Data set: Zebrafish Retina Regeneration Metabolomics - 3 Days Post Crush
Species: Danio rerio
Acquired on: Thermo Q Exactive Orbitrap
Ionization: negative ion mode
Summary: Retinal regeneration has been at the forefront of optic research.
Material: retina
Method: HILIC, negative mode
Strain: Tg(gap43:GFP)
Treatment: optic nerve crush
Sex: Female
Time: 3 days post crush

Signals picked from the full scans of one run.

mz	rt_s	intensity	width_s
101.023	639	2.8e5	7
119.034	640	4.4e6	10
121.040	640	3.1e5	269
107.024	640	2.8e5	39
141.016	642	1.7e7	41
119.034	646	4.3e6	15
101.023	647	2.8e5	8
101.060	651	1.2e6	6
97.040	654	4.8e5	35
136.107	654	3.0e5	58
155.001	656	3.6e6	6
141.016	659	1.6e7	23
158.938	659	1.7e6	7
146.965	660	1.6e6	77
116.928	663	1.7e7	20
158.938	663	2.0e6	5
101.023	665	2.7e5	34
155.001	667	4.4e6	12
101.060	667	1.4e6	9
529.464	671	3.6e5	10
116.928	674	2.5e7	13
158.938	674	3.0e6	9
117.928	674	2.9e6	335
155.001	675	5.0e6	7
119.034	675	4.3e6	7
129.091	675	3.8e5	345
116.928	679	2.8e7	5
158.938	679	3.8e6	5
101.060	680	1.5e6	10
289.897	680	2.9e5	327
119.034	681	4.2e6	9
350.861	681	3.8e5	36
141.016	682	9.5e6	16
155.001	682	5.7e6	5
272.884	682	1.6e6	39
192.911	682	3.6e5	39
273.884	682	3.2e5	38
117.928	684	3.8e6	5
138.019	686	2.6e5	319
116.927	687	4.9e7	14
155.001	687	6.4e6	5
158.938	687	5.7e6	5
117.928	687	5.5e6	8
129.091	687	3.7e5	5
116.928	689	4.5e7	4
194.906	689	6.8e6	40
195.906	689	1.0e6	35
134.894	689	3.6e5	5
216.854	691	8.8e5	21
116.928	693	5.0e7	6
114.933	693	2.7e6	18
370.869	693	8.0e5	38
374.895	693	3.2e5	63
290.894	693	3.0e5	46
116.927	694	5.3e7	6
293.892	694	3.7e5	49
219.175	695	2.5e6	503
312.899	697	5.6e5	51
116.927	698	6.4e7	7
158.938	698	1.5e7	7
155.001	698	7.3e6	10
310.903	698	4.3e6	50
114.933	698	3.2e6	5
292.892	698	1.9e6	48
311.902	698	9.1e5	47
434.862	698	4.5e5	45
156.944	699	8.3e5	8
294.889	699	2.6e5	46
294.832	700	2.7e5	18
101.060	701	1.8e6	209
129.091	702	4.4e5	18
116.927	703	6.4e7	5
114.933	703	3.6e6	5
143.107	703	1.9e6	173
138.019	703	2.8e5	9
392.906	703	2.5e5	58
158.938	704	3.1e7	4
292.946	704	1.2e6	54
155.001	705	9.9e6	7
234.922	705	5.4e5	55
232.925	706	5.3e6	65
233.924	706	7.8e5	66
116.927	707	7.6e7	10
114.933	707	3.8e6	5
216.854	707	2.9e6	95
172.957	707	2.7e6	50
156.944	707	2.1e6	8
134.894	707	6.9e5	25
217.854	707	6.4e5	38
256.961	707	3.8e5	50
158.938	708	4.1e7	4
138.019	708	3.2e5	18
155.001	709	1.1e7	5
114.933	711	3.8e6	5
116.927	713	7.4e7	6
99.925	713	7.6e5	20
155.001	714	1.1e7	3
117.928	714	8.5e6	6
156.001	714	5.9e5	41
116.927	715	7.8e7	4
